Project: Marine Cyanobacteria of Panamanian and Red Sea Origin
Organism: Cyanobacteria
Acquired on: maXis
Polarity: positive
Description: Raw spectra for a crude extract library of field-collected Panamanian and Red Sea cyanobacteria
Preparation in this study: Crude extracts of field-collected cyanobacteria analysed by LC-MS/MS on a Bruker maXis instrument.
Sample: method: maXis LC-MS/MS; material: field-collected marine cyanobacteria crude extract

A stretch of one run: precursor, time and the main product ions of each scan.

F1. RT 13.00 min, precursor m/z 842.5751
m/z, Relative intensity
300.158, 9
318.172, 8
328.154, 5
346.165, 30
347.170, 5
364.175, 8
670.428, 7
782.553, 13
783.557, 7
842.576, 100

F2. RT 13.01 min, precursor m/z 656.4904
m/z, Relative intensity
179.071, 31
197.081, 20
225.076, 100
377.194, 19
437.211, 32
446.348, 25
467.333, 31
546.375, 20
549.337, 62
656.484, 46

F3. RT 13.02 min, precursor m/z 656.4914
m/z, Relative intensity
179.070, 36
207.064, 22
225.076, 100
437.218, 20
467.338, 25
489.318, 23
544.363, 23
549.340, 57
601.439, 20
656.485, 67

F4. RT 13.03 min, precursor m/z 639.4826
m/z, Relative intensity
133.068, 10
151.072, 19
179.070, 27
197.081, 33
207.064, 26
225.076, 100
226.083, 11
337.198, 15
355.210, 22
467.333, 35

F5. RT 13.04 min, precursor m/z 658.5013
m/z, Relative intensity
179.070, 24
207.065, 34
225.077, 100
377.194, 22
437.216, 17
489.319, 35
549.341, 57
601.445, 48
656.489, 26
658.503, 48

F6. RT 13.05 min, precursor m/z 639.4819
m/z, Relative intensity
161.061, 21
179.071, 39
197.082, 14
207.064, 20
225.075, 100
226.075, 16
243.084, 34
244.087, 13
355.215, 35
467.338, 23

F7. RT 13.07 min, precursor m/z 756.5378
m/z, Relative intensity
122.095, 9
274.144, 6
292.154, 7
302.140, 10
320.149, 26
321.151, 8
584.390, 17
585.392, 7
696.516, 12
756.541, 100

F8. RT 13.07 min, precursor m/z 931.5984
m/z, Relative intensity
565.256, 19
566.244, 18
566.286, 31
567.295, 17
593.279, 28
607.253, 26
928.619, 24
928.684, 19
929.650, 58
931.594, 100

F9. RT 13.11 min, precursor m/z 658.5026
m/z, Relative intensity
179.069, 13
207.066, 22
225.076, 83
377.192, 11
434.253, 12
489.317, 20
546.378, 28
549.341, 17
601.445, 14
658.502, 100

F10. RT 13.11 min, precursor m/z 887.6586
m/z, Relative intensity
549.246, 6
550.257, 3
559.229, 3
591.262, 9
592.253, 3
609.270, 11
775.537, 9
776.530, 4
885.560, 8
887.660, 100

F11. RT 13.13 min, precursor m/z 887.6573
m/z, Relative intensity
549.251, 6
560.235, 4
591.262, 12
592.256, 8
609.268, 18
610.271, 10
775.533, 18
776.533, 6
885.553, 6
887.658, 100

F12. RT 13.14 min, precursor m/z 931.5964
m/z, Relative intensity
305.102, 14
521.254, 12
565.271, 36
566.288, 22
593.275, 28
607.255, 11
653.299, 27
928.676, 22
929.664, 20
931.597, 100

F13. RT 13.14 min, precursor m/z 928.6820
m/z, Relative intensity
565.272, 68
566.288, 63
567.296, 41
593.280, 64
594.273, 32
607.256, 53
608.264, 32
653.297, 54
926.667, 36
928.682, 100

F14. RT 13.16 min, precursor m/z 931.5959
m/z, Relative intensity
305.103, 17
323.110, 18
565.278, 35
566.283, 32
593.275, 34
653.294, 42
654.295, 19
928.686, 30
929.679, 21
931.597, 100

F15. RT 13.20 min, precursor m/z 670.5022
m/z, Relative intensity
177.087, 24
178.092, 8
337.233, 7
428.239, 8
446.247, 8
447.247, 8
558.379, 23
559.379, 22
560.376, 6
670.499, 100

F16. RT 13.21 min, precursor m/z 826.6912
m/z, Relative intensity
162.126, 22
258.185, 46
259.186, 10
350.232, 13
551.494, 14
570.450, 32
571.458, 15
588.459, 26
589.464, 14
826.690, 100

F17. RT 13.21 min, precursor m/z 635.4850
m/z, Relative intensity
179.071, 6
312.282, 7
353.233, 9
354.243, 8
593.439, 12
632.525, 9
633.413, 24
635.484, 100

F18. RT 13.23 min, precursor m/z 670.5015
m/z, Relative intensity
177.087, 6
335.130, 11
337.240, 6
446.242, 14
447.287, 10
558.377, 36
559.374, 10
654.610, 5
668.641, 8
670.499, 100

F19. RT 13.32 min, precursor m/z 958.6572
m/z, Relative intensity
303.122, 9
349.130, 15
406.184, 14
897.627, 12
898.641, 15
899.642, 11
901.606, 10
902.602, 11
956.641, 24
958.656, 100

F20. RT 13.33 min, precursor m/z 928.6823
m/z, Relative intensity
323.112, 25
565.280, 100
566.284, 75
593.275, 42
594.281, 28
607.256, 36
653.301, 69
654.296, 23
885.544, 23
928.686, 29

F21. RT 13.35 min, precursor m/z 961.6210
m/z, Relative intensity
260.131, 11
303.121, 11
321.134, 10
349.130, 25
350.132, 10
367.137, 11
901.595, 14
958.656, 77
959.669, 62
961.624, 100

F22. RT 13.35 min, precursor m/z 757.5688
m/z, Relative intensity
225.039, 6
371.101, 6
388.244, 6
431.251, 11
515.379, 20
543.378, 7
645.444, 18
646.447, 9
755.580, 6
757.567, 100

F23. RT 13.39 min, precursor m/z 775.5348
m/z, Relative intensity
267.087, 7
663.402, 17
664.413, 12
665.421, 6
718.548, 5
719.479, 6
772.598, 8
772.727, 5
773.576, 8
775.534, 100

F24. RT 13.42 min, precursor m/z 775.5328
m/z, Relative intensity
221.081, 5
267.087, 22
285.096, 11
335.214, 6
589.331, 5
603.388, 6
663.408, 17
664.409, 9
717.519, 5
775.535, 100

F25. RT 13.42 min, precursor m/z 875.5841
m/z, Relative intensity
305.103, 17
323.113, 36
379.175, 13
703.443, 20
812.602, 13
815.556, 16
871.607, 14
872.623, 89
873.626, 44
875.585, 100

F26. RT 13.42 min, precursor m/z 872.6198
m/z, Relative intensity
305.104, 19
323.113, 42
591.260, 41
592.261, 20
648.360, 12
701.483, 12
816.560, 17
869.559, 40
870.585, 30
872.620, 100

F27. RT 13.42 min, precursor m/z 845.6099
m/z, Relative intensity
235.096, 15
503.243, 57
504.244, 24
565.247, 40
566.248, 18
733.471, 28
842.649, 23
843.541, 70
843.609, 69
845.611, 100

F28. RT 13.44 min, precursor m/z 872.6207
m/z, Relative intensity
277.109, 20
305.102, 20
323.113, 62
362.161, 20
591.260, 29
592.265, 23
812.597, 20
869.548, 28
870.604, 45
872.623, 100

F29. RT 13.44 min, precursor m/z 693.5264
m/z, Relative intensity
311.291, 5
353.228, 4
411.271, 9
480.392, 4
690.509, 4
690.650, 4
691.459, 13
691.570, 6
693.527, 100

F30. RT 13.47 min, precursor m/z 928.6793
m/z, Relative intensity
260.097, 27
323.108, 30
503.248, 42
521.255, 32
565.251, 89
566.279, 52
593.274, 85
594.282, 41
607.256, 90
653.303, 100
